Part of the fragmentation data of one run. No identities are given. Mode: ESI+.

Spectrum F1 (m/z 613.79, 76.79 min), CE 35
BEGIN PEAKS
m=262.8085 h=28
m=277.1821 h=12
m=306.8761 h=13
m=357.1177 h=38
m=367.0384 h=19
m=378.9354 h=22
m=413.1854 h=19
m=440.2823 h=9
m=446.1590 h=14
m=453.4139 h=10
m=454.3488 h=22
m=493.9991 h=29
m=501.4892 h=14
m=528.5337 h=11
m=539.2332 h=12
m=542.2562 h=27
m=549.4953 h=46
m=553.3322 h=25
m=555.2324 h=14
m=559.1353 h=29
m=568.2451 h=25
m=569.0771 h=18
m=576.0380 h=42
m=582.1951 h=46
m=584.3126 h=26
m=595.4626 h=100
m=596.4099 h=77
m=598.4998 h=19
END PEAKS

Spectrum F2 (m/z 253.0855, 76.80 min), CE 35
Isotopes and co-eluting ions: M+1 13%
BEGIN PEAKS
m=121.0419 h=4
m=124.8934 h=6
m=128.0809 h=3
m=128.9456 h=2
m=136.8428 h=3
m=140.8521 h=4
m=151.0647 h=100
m=161.0767 h=5
m=164.9942 h=8
m=168.1739 h=2
m=170.8906 h=6
m=178.8388 h=2
m=181.2098 h=5
m=195.0220 h=3
m=196.8450 h=4
m=199.0668 h=8
m=210.2070 h=7
m=211.1283 h=5
m=225.2269 h=32
m=226.0530 h=7
m=235.1926 h=45
m=237.9918 h=12
END PEAKS

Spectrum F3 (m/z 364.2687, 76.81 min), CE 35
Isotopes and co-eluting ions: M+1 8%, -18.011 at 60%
BEGIN PEAKS
m=112.9278 h=7
m=122.9066 h=7
m=135.0993 h=12
m=136.9402 h=5
m=140.9318 h=27
m=147.0808 h=4
m=151.1556 h=6
m=179.1308 h=8
m=189.1766 h=3
m=195.1805 h=6
m=196.9047 h=4
m=218.1019 h=4
m=237.1644 h=12
m=269.0165 h=8
m=276.1440 h=8
m=277.0443 h=14
m=281.3150 h=10
m=292.2919 h=7
m=300.9081 h=11
m=305.1754 h=73
m=315.1272 h=6
m=323.2028 h=9
m=326.8880 h=5
m=328.8744 h=48
m=336.3132 h=4
m=346.1750 h=100
m=347.0721 h=68
m=348.8326 h=6
END PEAKS

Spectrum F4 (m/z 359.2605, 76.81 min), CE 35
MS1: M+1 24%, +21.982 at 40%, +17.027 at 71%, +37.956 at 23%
BEGIN PEAKS
m=265.1748 h=11
m=269.1624 h=2
m=310.0854 h=3
m=315.1103 h=3
m=323.1962 h=9
m=341.2605 h=100
END PEAKS

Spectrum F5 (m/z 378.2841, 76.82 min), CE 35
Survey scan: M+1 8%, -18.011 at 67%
BEGIN PEAKS
m=113.1275 h=9
m=136.8812 h=11
m=141.0381 h=58
m=147.1263 h=12
m=152.9663 h=9
m=156.9400 h=9
m=161.1091 h=9
m=180.0366 h=9
m=180.9171 h=10
m=189.1725 h=11
m=203.1973 h=8
m=216.7799 h=24
m=239.1806 h=10
m=247.2574 h=10
m=263.2011 h=6
m=264.0785 h=6
m=269.0435 h=7
m=288.9743 h=12
m=293.2372 h=6
m=295.0853 h=12
m=317.1275 h=7
m=328.8920 h=9
m=337.2960 h=11
m=341.7250 h=19
m=343.0355 h=71
m=347.2360 h=8
m=360.3269 h=99
m=361.2793 h=100
END PEAKS

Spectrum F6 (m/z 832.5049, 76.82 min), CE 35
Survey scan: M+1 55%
BEGIN PEAKS
m=353.1331 h=19
m=431.6763 h=26
m=561.3203 h=8
m=815.3325 h=100
m=818.5933 h=14
END PEAKS

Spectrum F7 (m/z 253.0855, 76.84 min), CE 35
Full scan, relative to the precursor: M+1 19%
BEGIN PEAKS
m=116.9601 h=4
m=125.0395 h=9
m=129.0691 h=8
m=132.9512 h=2
m=149.1952 h=4
m=150.9235 h=100
m=152.1559 h=11
m=153.0802 h=3
m=160.9772 h=3
m=178.9454 h=6
m=183.1323 h=3
m=192.7862 h=4
m=195.2404 h=3
m=197.1338 h=5
m=207.1778 h=2
m=211.1606 h=13
m=217.2515 h=8
m=223.0747 h=4
m=225.1208 h=21
m=235.1475 h=60
m=238.0872 h=20
m=239.0664 h=7
m=240.8267 h=3
m=251.0058 h=8
END PEAKS

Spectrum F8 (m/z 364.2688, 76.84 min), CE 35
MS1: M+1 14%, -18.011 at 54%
BEGIN PEAKS
m=118.9716 h=11
m=122.9854 h=16
m=132.9763 h=23
m=139.0803 h=19
m=142.9566 h=4
m=144.8771 h=21
m=154.8414 h=7
m=169.0779 h=14
m=179.1357 h=7
m=183.0742 h=15
m=185.1496 h=5
m=195.0510 h=11
m=207.1857 h=22
m=213.0241 h=9
m=223.1191 h=23
m=226.9089 h=4
m=235.2127 h=7
m=237.2727 h=5
m=261.7083 h=20
m=272.0173 h=11
m=299.2694 h=3
m=305.2397 h=62
m=329.0275 h=13
m=345.2608 h=4
m=346.2825 h=100
m=347.3156 h=93
END PEAKS

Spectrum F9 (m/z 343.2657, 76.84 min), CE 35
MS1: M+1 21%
BEGIN PEAKS
m=307.3018 h=4
m=325.2782 h=100
m=325.8989 h=2
END PEAKS

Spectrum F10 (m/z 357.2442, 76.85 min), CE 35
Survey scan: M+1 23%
BEGIN PEAKS
m=116.0183 h=2
m=173.0597 h=4
m=226.8637 h=3
m=265.2082 h=11
m=267.1642 h=4
m=328.0225 h=3
m=336.0050 h=5
m=341.2692 h=100
m=342.0195 h=4
END PEAKS

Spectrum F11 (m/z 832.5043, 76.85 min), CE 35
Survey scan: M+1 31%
BEGIN PEAKS
m=264.7044 h=4
m=269.1284 h=2
m=308.9956 h=3
m=313.3636 h=5
m=353.2585 h=7
m=355.0526 h=8
m=485.5522 h=2
m=515.2088 h=7
m=576.8922 h=4
m=614.2070 h=5
m=621.2718 h=2
m=711.0800 h=16
m=734.0230 h=8
m=740.1071 h=3
m=771.1328 h=4
m=815.5071 h=100
END PEAKS

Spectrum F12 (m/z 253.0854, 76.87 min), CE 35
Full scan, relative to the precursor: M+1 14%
BEGIN PEAKS
m=93.0589 h=3
m=122.9807 h=4
m=127.1261 h=2
m=128.9948 h=11
m=140.9160 h=12
m=151.0804 h=100
m=155.0410 h=6
m=169.0293 h=3
m=177.1472 h=7
m=189.2012 h=7
m=194.9067 h=5
m=197.1710 h=20
m=207.1063 h=5
m=209.9216 h=11
m=217.2606 h=18
m=225.1996 h=41
m=226.2583 h=3
m=235.1654 h=84
m=238.1577 h=25
END PEAKS

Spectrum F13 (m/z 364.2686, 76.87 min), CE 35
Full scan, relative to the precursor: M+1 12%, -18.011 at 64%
BEGIN PEAKS
m=106.9570 h=3
m=109.9409 h=6
m=113.0238 h=16
m=125.1454 h=6
m=132.9289 h=11
m=136.9463 h=13
m=149.0375 h=9
m=151.0950 h=6
m=166.9309 h=9
m=181.2025 h=9
m=203.2107 h=4
m=223.0116 h=3
m=248.0083 h=5
m=251.8048 h=21
m=274.0391 h=10
m=281.1687 h=4
m=305.1024 h=55
m=305.8764 h=7
m=311.0498 h=6
m=328.1057 h=8
m=329.3643 h=11
m=330.3678 h=3
m=336.0079 h=14
m=346.2224 h=100
m=347.2608 h=32
m=350.2873 h=16
END PEAKS

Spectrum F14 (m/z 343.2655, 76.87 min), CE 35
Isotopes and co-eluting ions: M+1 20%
BEGIN PEAKS
m=307.2841 h=3
m=325.3519 h=100
END PEAKS

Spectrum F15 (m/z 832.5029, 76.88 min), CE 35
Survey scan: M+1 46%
BEGIN PEAKS
m=251.0473 h=3
m=269.0268 h=2
m=309.0847 h=2
m=313.0504 h=6
m=341.1968 h=4
m=342.0641 h=4
m=355.3700 h=3
m=401.0107 h=3
m=485.0667 h=7
m=512.4295 h=3
m=577.0991 h=4
m=595.0711 h=3
m=637.4338 h=2
m=651.5400 h=4
m=745.7751 h=6
m=771.3666 h=4
m=785.6776 h=4
m=797.5834 h=3
m=813.9060 h=2
m=815.3715 h=100
END PEAKS

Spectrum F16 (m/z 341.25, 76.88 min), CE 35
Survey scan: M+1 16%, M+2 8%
BEGIN PEAKS
m=135.0864 h=2
m=197.2366 h=2
m=211.0438 h=2
m=217.1328 h=3
m=230.9817 h=3
m=247.2391 h=3
m=305.2361 h=6
m=323.3572 h=100
END PEAKS

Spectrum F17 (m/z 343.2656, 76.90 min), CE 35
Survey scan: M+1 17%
BEGIN PEAKS
m=307.3173 h=3
m=325.2570 h=100
END PEAKS

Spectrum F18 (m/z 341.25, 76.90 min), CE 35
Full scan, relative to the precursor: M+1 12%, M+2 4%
BEGIN PEAKS
m=120.9658 h=2
m=217.0773 h=2
m=323.3231 h=100
END PEAKS

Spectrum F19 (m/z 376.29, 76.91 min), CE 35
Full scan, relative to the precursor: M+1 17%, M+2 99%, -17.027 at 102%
BEGIN PEAKS
m=112.9756 h=10
m=123.0772 h=9
m=150.8804 h=9
m=155.0428 h=9
m=170.9025 h=12
m=174.1345 h=7
m=200.1299 h=10
m=213.0711 h=8
m=219.1630 h=31
m=254.9529 h=7
m=265.3189 h=21
m=293.1808 h=34
m=299.1859 h=16
m=306.0152 h=10
m=309.0898 h=10
m=316.2314 h=8
m=325.0751 h=26
m=326.0277 h=12
m=327.3023 h=21
m=328.2433 h=9
m=330.3653 h=6
m=332.2960 h=10
m=341.2439 h=100
m=345.2092 h=36
m=354.6986 h=17
m=356.1201 h=14
m=358.2149 h=99
m=359.1249 h=77
END PEAKS

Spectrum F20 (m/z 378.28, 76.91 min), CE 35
BEGIN PEAKS
m=114.8835 h=5
m=121.0469 h=10
m=123.0921 h=8
m=125.1444 h=13
m=137.0207 h=12
m=139.1363 h=8
m=144.9255 h=12
m=159.1514 h=7
m=168.8669 h=6
m=176.9804 h=6
m=182.9754 h=5
m=186.0791 h=8
m=193.0677 h=14
m=240.0849 h=5
m=243.1992 h=5
m=288.3348 h=18
m=290.9664 h=7
m=305.9735 h=5
m=311.0937 h=9
m=319.1564 h=6
m=320.1463 h=7
m=335.7687 h=8
m=336.8486 h=5
m=342.8130 h=39
m=360.3079 h=100
m=361.1400 h=68
m=363.2578 h=6
m=369.2261 h=5
END PEAKS

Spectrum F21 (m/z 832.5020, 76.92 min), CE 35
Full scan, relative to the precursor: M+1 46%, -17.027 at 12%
BEGIN PEAKS
m=236.8369 h=4
m=265.0580 h=10
m=340.1426 h=4
m=341.0754 h=4
m=355.2561 h=3
m=397.1490 h=8
m=398.3379 h=2
m=401.3760 h=5
m=403.3837 h=9
m=445.1666 h=5
m=528.8853 h=14
m=579.2916 h=15
m=618.0571 h=2
m=682.7788 h=5
m=711.0745 h=8
m=712.2536 h=4
m=746.1005 h=3
m=771.0142 h=12
m=772.2064 h=2
m=792.1695 h=8
m=808.5110 h=6
m=811.9030 h=14
m=815.2822 h=100
m=816.4203 h=27
END PEAKS

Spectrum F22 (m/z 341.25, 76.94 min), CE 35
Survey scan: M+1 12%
BEGIN PEAKS
m=247.2263 h=3
m=305.2903 h=2
m=323.2690 h=100
END PEAKS

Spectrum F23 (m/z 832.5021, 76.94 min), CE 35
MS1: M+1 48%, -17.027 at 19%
BEGIN PEAKS
m=261.2241 h=3
m=281.1648 h=10
m=314.0264 h=4
m=358.1979 h=5
m=397.3920 h=5
m=400.9769 h=12
m=410.9503 h=6
m=447.3442 h=3
m=489.5734 h=4
m=533.3308 h=7
m=536.2682 h=4
m=595.3166 h=7
m=665.1797 h=6
m=683.2748 h=5
m=684.3079 h=4
m=691.5258 h=4
m=711.3514 h=4
m=727.5352 h=6
m=728.3233 h=4
m=736.4135 h=4
m=741.4787 h=5
m=754.4890 h=3
m=760.3055 h=5
m=771.4378 h=5
m=814.2339 h=11
m=815.2750 h=100
m=816.2293 h=93
m=816.8826 h=3
END PEAKS

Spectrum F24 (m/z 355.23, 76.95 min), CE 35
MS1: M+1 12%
BEGIN PEAKS
m=145.0853 h=5
m=156.9895 h=5
m=187.0965 h=4
m=197.9987 h=3
m=225.1537 h=11
m=241.0225 h=3
m=297.2534 h=2
m=313.2559 h=13
m=314.0533 h=16
m=319.3485 h=6
m=322.1505 h=4
m=324.2298 h=5
m=332.1420 h=2
m=337.2360 h=100
END PEAKS

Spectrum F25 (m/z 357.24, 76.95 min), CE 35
BEGIN PEAKS
m=173.1719 h=3
m=201.2406 h=3
m=245.3091 h=6
m=259.2975 h=2
m=263.0563 h=7
m=311.3109 h=2
m=315.0277 h=3
m=315.8824 h=6
m=321.2143 h=5
m=339.3143 h=100
END PEAKS

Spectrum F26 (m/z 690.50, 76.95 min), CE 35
BEGIN PEAKS
m=300.2461 h=81
m=310.7947 h=100
m=317.2628 h=48
m=318.0764 h=40
m=526.7659 h=63
m=566.8130 h=23
m=600.2537 h=62
m=625.4112 h=90
m=672.6328 h=74
END PEAKS

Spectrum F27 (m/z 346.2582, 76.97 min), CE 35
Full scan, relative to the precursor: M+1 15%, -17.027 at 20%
BEGIN PEAKS
m=108.9670 h=9
m=154.9716 h=24
m=165.1267 h=10
m=166.9479 h=11
m=175.1716 h=24
m=183.0580 h=12
m=190.8999 h=16
m=193.0304 h=34
m=195.0127 h=12
m=197.1879 h=12
m=203.1135 h=11
m=211.1213 h=27
m=217.2392 h=28
m=229.1079 h=13
m=235.1060 h=16
m=239.0841 h=31
m=267.0179 h=15
m=268.8100 h=9
m=275.2750 h=38
m=279.2703 h=17
m=293.3268 h=63
m=295.2796 h=35
m=297.1170 h=31
m=299.8831 h=24
m=310.7452 h=69
m=325.1250 h=35
m=327.6943 h=62
m=329.1579 h=100
END PEAKS

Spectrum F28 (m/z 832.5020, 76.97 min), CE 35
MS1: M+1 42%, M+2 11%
BEGIN PEAKS
m=266.0244 h=5
m=269.2718 h=12
m=276.8128 h=3
m=278.9362 h=4
m=300.3394 h=3
m=309.3280 h=3
m=328.0781 h=5
m=353.8047 h=4
m=355.3384 h=3
m=357.9684 h=3
m=398.4297 h=2
m=444.8505 h=6
m=491.2581 h=10
m=578.5518 h=3
m=595.7407 h=3
m=639.3725 h=3
m=647.6269 h=5
m=683.4832 h=4
m=734.4755 h=6
m=743.5662 h=8
m=754.2416 h=3
m=771.2733 h=2
m=772.5102 h=9
m=797.9286 h=2
m=815.1974 h=100
m=816.2735 h=48
END PEAKS

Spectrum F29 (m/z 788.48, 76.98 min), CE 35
BEGIN PEAKS
m=251.1813 h=3
m=264.9974 h=3
m=299.1450 h=2
m=401.0510 h=4
m=489.7673 h=3
m=533.3306 h=5
m=621.1481 h=3
m=639.2586 h=4
m=665.1990 h=9
m=706.8289 h=2
m=727.1616 h=3
m=738.7398 h=4
m=752.2392 h=8
m=771.3901 h=100
END PEAKS

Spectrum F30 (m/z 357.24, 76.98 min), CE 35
BEGIN PEAKS
m=158.9239 h=4
m=171.2087 h=3
m=199.1589 h=4
m=231.1634 h=3
m=245.2034 h=5
m=263.2840 h=7
m=279.2216 h=4
m=315.2963 h=5
m=316.0259 h=4
m=321.1171 h=6
m=339.2744 h=100
m=340.2214 h=3
m=345.7174 h=3
END PEAKS

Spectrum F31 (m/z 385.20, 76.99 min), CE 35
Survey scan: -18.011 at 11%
BEGIN PEAKS
m=156.9018 h=6
m=158.8304 h=5
m=171.1879 h=11
m=199.0568 h=8
m=208.0830 h=11
m=223.0646 h=4
m=241.0891 h=9
m=243.1673 h=5
m=255.2729 h=16
m=269.0059 h=20
m=271.3387 h=9
m=283.2911 h=17
m=285.1151 h=9
m=290.2348 h=9
m=291.1437 h=5
m=297.2157 h=39
m=310.3505 h=4
m=311.0657 h=14
m=325.3033 h=10
m=326.8143 h=8
m=331.1696 h=6
m=339.1378 h=12
m=349.2414 h=4
m=351.6931 h=8
m=354.4148 h=6
m=366.3985 h=17
m=367.2831 h=100
m=368.3651 h=11
END PEAKS

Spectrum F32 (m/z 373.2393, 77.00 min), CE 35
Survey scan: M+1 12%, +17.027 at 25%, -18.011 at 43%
BEGIN PEAKS
m=124.8562 h=2
m=151.1242 h=3
m=156.7991 h=3
m=168.9716 h=3
m=173.0683 h=2
m=183.1098 h=5
m=185.1069 h=7
m=228.9052 h=6
m=245.3051 h=5
m=251.2911 h=3
m=259.2968 h=2
m=269.3102 h=7
m=279.2475 h=19
m=281.2313 h=13
m=286.2052 h=5
m=299.1709 h=2
m=337.3198 h=21
m=339.3520 h=10
m=355.0503 h=100
m=356.0111 h=15
END PEAKS

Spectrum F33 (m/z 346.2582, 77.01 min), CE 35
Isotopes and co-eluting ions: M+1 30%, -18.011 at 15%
BEGIN PEAKS
m=136.8940 h=9
m=151.0538 h=3
m=160.9345 h=7
m=163.1844 h=7
m=171.1385 h=3
m=175.0971 h=4
m=193.1645 h=8
m=197.1155 h=5
m=199.1272 h=8
m=211.2045 h=23
m=221.1993 h=5
m=235.1464 h=15
m=239.1502 h=15
m=240.7721 h=8
m=249.0301 h=4
m=254.9086 h=4
m=257.3199 h=16
m=269.2043 h=3
m=269.9058 h=3
m=275.3020 h=45
m=293.2894 h=39
m=294.7966 h=7
m=310.1575 h=11
m=310.9202 h=26
m=315.2325 h=9
m=325.1628 h=7
m=328.2562 h=100
m=329.1084 h=45
END PEAKS

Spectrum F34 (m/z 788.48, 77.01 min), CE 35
BEGIN PEAKS
m=255.3072 h=7
m=269.0582 h=7
m=309.1242 h=9
m=338.9222 h=2
m=343.3334 h=3
m=393.1779 h=7
m=445.2011 h=5
m=489.5236 h=4
m=574.2657 h=2
m=579.2888 h=4
m=664.8891 h=4
m=726.3698 h=2
m=770.2355 h=3
m=771.3641 h=100
END PEAKS

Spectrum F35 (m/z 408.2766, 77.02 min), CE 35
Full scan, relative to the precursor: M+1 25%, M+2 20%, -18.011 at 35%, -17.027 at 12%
BEGIN PEAKS
m=151.1726 h=8
m=159.1401 h=6
m=164.9174 h=9
m=166.8882 h=9
m=172.9798 h=6
m=184.0055 h=19
m=187.2146 h=4
m=187.9683 h=3
m=241.0672 h=11
m=251.0042 h=4
m=254.1408 h=11
m=265.0811 h=12
m=293.7752 h=11
m=301.2081 h=11
m=337.1741 h=5
m=340.8141 h=15
m=347.6895 h=3
m=355.2214 h=51
m=359.2206 h=5
m=362.2343 h=8
m=366.2966 h=18
m=367.2087 h=10
m=373.2730 h=13
m=376.9508 h=9
m=380.3168 h=5
m=390.3011 h=100
m=391.3054 h=13
m=400.3550 h=5
END PEAKS

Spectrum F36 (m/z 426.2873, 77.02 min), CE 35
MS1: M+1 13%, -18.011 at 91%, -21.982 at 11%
BEGIN PEAKS
m=209.1841 h=21
m=212.8044 h=100
m=274.0385 h=46
m=283.0590 h=36
m=285.2776 h=25
m=336.0583 h=93
m=380.0589 h=79
m=391.4648 h=55
m=395.3442 h=61
m=406.8934 h=78
m=408.0739 h=90
m=408.9339 h=60
END PEAKS

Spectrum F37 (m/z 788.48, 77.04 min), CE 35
BEGIN PEAKS
m=223.2360 h=5
m=235.0712 h=3
m=265.0673 h=5
m=269.2903 h=2
m=338.9987 h=3
m=343.2613 h=3
m=352.8540 h=4
m=359.0156 h=3
m=396.8779 h=4
m=454.1424 h=4
m=485.3171 h=3
m=489.4076 h=3
m=491.4078 h=3
m=515.3182 h=3
m=533.3277 h=6
m=561.5237 h=5
m=577.4091 h=3
m=727.2484 h=3
m=735.0956 h=3
m=752.1057 h=3
m=753.2037 h=5
m=770.6285 h=12
m=771.2576 h=100
END PEAKS

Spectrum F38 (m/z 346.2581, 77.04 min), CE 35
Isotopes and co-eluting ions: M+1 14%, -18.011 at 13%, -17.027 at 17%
BEGIN PEAKS
m=132.9665 h=6
m=169.1172 h=4
m=181.0412 h=4
m=191.0188 h=8
m=195.1145 h=4
m=199.2542 h=6
m=204.2050 h=8
m=205.1693 h=5
m=211.0247 h=14
m=227.2556 h=4
m=239.3000 h=7
m=247.2878 h=5
m=251.2285 h=8
m=253.2471 h=4
m=257.1211 h=8
m=269.1943 h=6
m=274.1730 h=6
m=275.1147 h=16
m=279.0961 h=4
m=293.0986 h=20
m=296.2368 h=10
m=297.2617 h=14
m=309.1696 h=6
m=310.0273 h=7
m=311.0428 h=30
m=315.0850 h=22
m=328.3753 h=100
m=329.2794 h=28
END PEAKS

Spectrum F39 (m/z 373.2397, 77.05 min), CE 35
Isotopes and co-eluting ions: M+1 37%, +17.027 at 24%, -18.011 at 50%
BEGIN PEAKS
m=140.8241 h=4
m=159.0560 h=3
m=168.8427 h=8
m=184.9348 h=8
m=200.9192 h=6
m=211.0961 h=8
m=215.0669 h=3
m=221.1074 h=6
m=228.8452 h=9
m=230.9980 h=4
m=233.2672 h=7
m=239.1873 h=7
m=243.0604 h=8
m=251.9539 h=6
m=253.2731 h=4
m=257.0504 h=10
m=265.1895 h=12
m=279.2188 h=35
m=281.3020 h=22
m=285.2252 h=6
m=309.2799 h=4
m=314.9324 h=5
m=323.7754 h=4
m=327.1890 h=6
m=350.1965 h=4
m=353.4016 h=8
m=355.3442 h=100
m=364.0121 h=8
END PEAKS

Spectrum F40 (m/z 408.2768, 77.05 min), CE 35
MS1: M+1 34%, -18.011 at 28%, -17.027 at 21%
BEGIN PEAKS
m=156.9304 h=5
m=187.0566 h=9
m=197.0617 h=12
m=198.9678 h=17
m=227.9763 h=14
m=228.9641 h=16
m=269.2851 h=14
m=271.0138 h=19
m=273.1403 h=17
m=279.3098 h=8
m=285.3207 h=7
m=337.3067 h=45
m=341.3951 h=5
m=363.3770 h=14
m=377.1336 h=13
m=390.3772 h=100
m=391.4839 h=15
END PEAKS

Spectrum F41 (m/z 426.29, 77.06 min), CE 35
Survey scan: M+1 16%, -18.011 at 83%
BEGIN PEAKS
m=145.0436 h=7
m=151.0375 h=8
m=153.0706 h=13
m=173.0973 h=4
m=217.2155 h=5
m=229.2175 h=5
m=235.1923 h=5
m=239.1796 h=30
m=277.1161 h=18
m=284.9958 h=3
m=288.2857 h=4
m=295.8666 h=3
m=331.3207 h=8
m=337.0623 h=5
m=338.9753 h=3
m=352.2990 h=3
m=353.7287 h=3
m=357.2848 h=3
m=366.2818 h=5
m=377.1849 h=11
m=390.2475 h=13
m=391.8983 h=20
m=394.8341 h=10
m=407.2619 h=8
m=408.2436 h=100
m=409.0100 h=21
m=417.8462 h=8
m=422.8164 h=7
END PEAKS

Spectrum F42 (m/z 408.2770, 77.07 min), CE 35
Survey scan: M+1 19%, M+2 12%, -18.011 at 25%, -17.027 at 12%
BEGIN PEAKS
m=118.9548 h=7
m=133.0921 h=12
m=141.1302 h=7
m=143.0186 h=6
m=145.0356 h=4
m=227.0530 h=4
m=239.8836 h=12
m=243.2828 h=5
m=245.0420 h=5
m=265.1777 h=28
m=268.9289 h=6
m=270.2803 h=8
m=271.2783 h=16
m=285.9386 h=9
m=309.0283 h=8
m=337.3881 h=39
m=341.2278 h=52
m=348.3595 h=23
m=354.9364 h=13
m=355.6898 h=4
m=359.1210 h=25
m=362.4355 h=4
m=369.9068 h=20
m=372.3031 h=7
m=373.1883 h=23
m=378.3664 h=9
m=390.3878 h=100
m=391.2821 h=19
END PEAKS

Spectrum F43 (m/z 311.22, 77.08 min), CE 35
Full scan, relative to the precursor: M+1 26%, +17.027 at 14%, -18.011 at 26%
BEGIN PEAKS
m=125.0633 h=3
m=135.0771 h=2
m=175.1927 h=2
m=183.0983 h=6
m=194.9222 h=8
m=199.1868 h=2
m=201.0913 h=2
m=222.8953 h=6
m=229.0240 h=3
m=251.1549 h=7
m=253.0649 h=3
m=269.1597 h=3
m=275.1858 h=17
m=283.2892 h=5
m=293.2155 h=100
END PEAKS

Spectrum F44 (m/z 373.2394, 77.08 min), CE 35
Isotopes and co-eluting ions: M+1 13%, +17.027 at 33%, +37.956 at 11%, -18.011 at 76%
BEGIN PEAKS
m=173.0106 h=5
m=199.0732 h=9
m=203.1519 h=18
m=215.2340 h=4
m=217.1382 h=11
m=229.2026 h=8
m=237.2480 h=4
m=239.1730 h=4
m=254.0136 h=6
m=255.2482 h=3
m=265.2336 h=11
m=271.0869 h=5
m=279.2659 h=54
m=281.2642 h=26
m=299.0082 h=4
m=301.2205 h=9
m=313.2929 h=3
m=319.1757 h=13
m=320.7065 h=4
m=326.9678 h=7
m=331.8884 h=3
m=335.3318 h=4
m=339.3222 h=12
m=341.6850 h=3
m=342.9202 h=6
m=343.9459 h=4
m=350.9035 h=6
m=355.2994 h=100
END PEAKS

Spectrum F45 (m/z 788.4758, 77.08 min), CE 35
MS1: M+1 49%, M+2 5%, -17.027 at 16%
BEGIN PEAKS
m=223.0577 h=3
m=313.0913 h=3
m=339.2452 h=3
m=353.2935 h=12
m=459.3847 h=2
m=505.4238 h=4
m=552.2433 h=2
m=571.2873 h=3
m=577.0211 h=7
m=601.1778 h=3
m=683.2331 h=2
m=716.9020 h=7
m=743.1431 h=11
m=750.8238 h=3
m=753.6266 h=4
m=770.0137 h=4
m=771.4424 h=100
m=772.4386 h=69
END PEAKS

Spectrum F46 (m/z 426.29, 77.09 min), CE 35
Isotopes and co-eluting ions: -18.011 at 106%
BEGIN PEAKS
m=226.8858 h=3
m=233.2529 h=5
m=237.2621 h=4
m=248.0219 h=3
m=250.9285 h=9
m=265.0048 h=5
m=272.9587 h=4
m=283.1989 h=4
m=299.1979 h=4
m=300.8373 h=9
m=306.9456 h=3
m=327.7378 h=4
m=340.0983 h=3
m=348.2711 h=15
m=350.1554 h=3
m=353.7795 h=14
m=356.9928 h=3
m=366.2862 h=4
m=367.1437 h=9
m=377.0377 h=4
m=385.2532 h=7
m=391.1384 h=12
m=394.6743 h=7
m=398.0362 h=10
m=405.3917 h=12
m=408.0356 h=100
m=409.2994 h=12
m=417.4060 h=16
END PEAKS

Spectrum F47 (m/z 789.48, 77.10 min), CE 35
BEGIN PEAKS
m=235.2706 h=3
m=264.9912 h=2
m=269.1477 h=4
m=277.1765 h=3
m=310.3134 h=3
m=312.8228 h=2
m=323.1366 h=3
m=325.8128 h=3
m=387.4041 h=3
m=401.1268 h=4
m=404.0493 h=2
m=445.4962 h=4
m=507.3245 h=3
m=534.4495 h=3
m=535.1403 h=4
m=620.8007 h=3
m=623.5201 h=5
m=639.9006 h=2
m=665.3024 h=5
m=667.4821 h=3
m=689.5886 h=4
m=717.1186 h=8
m=727.5385 h=3
m=728.3934 h=4
m=735.5685 h=3
m=753.0055 h=3
m=771.2632 h=100
m=772.4592 h=61
END PEAKS

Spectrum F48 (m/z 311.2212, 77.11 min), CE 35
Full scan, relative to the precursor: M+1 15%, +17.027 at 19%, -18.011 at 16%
BEGIN PEAKS
m=109.0074 h=2
m=139.0062 h=3
m=154.9532 h=2
m=156.9882 h=2
m=213.1328 h=2
m=240.8418 h=2
m=251.1464 h=4
m=253.2137 h=11
m=265.0010 h=2
m=275.1914 h=17
m=288.1142 h=5
m=293.2083 h=100
END PEAKS

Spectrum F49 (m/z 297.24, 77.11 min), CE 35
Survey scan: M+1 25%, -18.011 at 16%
BEGIN PEAKS
m=178.8996 h=2
m=196.8703 h=5
m=203.0052 h=3
m=238.9753 h=11
m=251.1213 h=2
m=261.0949 h=4
m=279.1792 h=100
END PEAKS

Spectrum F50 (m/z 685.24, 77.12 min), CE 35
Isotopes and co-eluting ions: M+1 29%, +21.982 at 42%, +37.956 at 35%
BEGIN PEAKS
m=226.9372 h=9
m=263.2031 h=12
m=301.1203 h=9
m=305.2139 h=41
m=307.1194 h=40
m=382.2774 h=29
m=391.2947 h=21
m=461.4893 h=28
m=462.1755 h=31
m=472.3334 h=18
m=494.6954 h=12
m=498.2316 h=10
m=507.3737 h=28
m=527.7042 h=9
m=541.2347 h=32
m=556.3254 h=9
m=565.3502 h=16
m=590.5732 h=56
m=599.4710 h=25
m=605.4225 h=46
m=616.0574 h=14
m=638.6004 h=10
m=639.3090 h=14
m=643.9777 h=16
m=649.0911 h=28
m=653.2476 h=30
m=659.3047 h=11
m=667.2606 h=100
END PEAKS

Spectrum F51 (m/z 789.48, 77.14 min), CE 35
BEGIN PEAKS
m=269.2944 h=10
m=270.0880 h=5
m=295.2657 h=4
m=303.1941 h=2
m=308.9000 h=4
m=313.0099 h=8
m=354.8812 h=3
m=357.1198 h=7
m=445.2635 h=3
m=447.1538 h=6
m=470.7653 h=3
m=485.3672 h=2
m=488.7247 h=3
m=508.2869 h=3
m=533.2479 h=7
m=534.4294 h=2
m=657.0297 h=6
m=663.0298 h=2
m=667.5831 h=2
m=668.3965 h=6
m=683.0768 h=4
m=742.9888 h=4
m=745.7313 h=7
m=754.2294 h=2
m=771.2476 h=100
m=772.2786 h=74
END PEAKS

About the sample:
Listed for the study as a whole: food metagenome, blank sample
MS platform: LTQ-FT (Thermo Fisher Scientific)
Sample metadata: organism: food metagenome; food: Yogurt
Project: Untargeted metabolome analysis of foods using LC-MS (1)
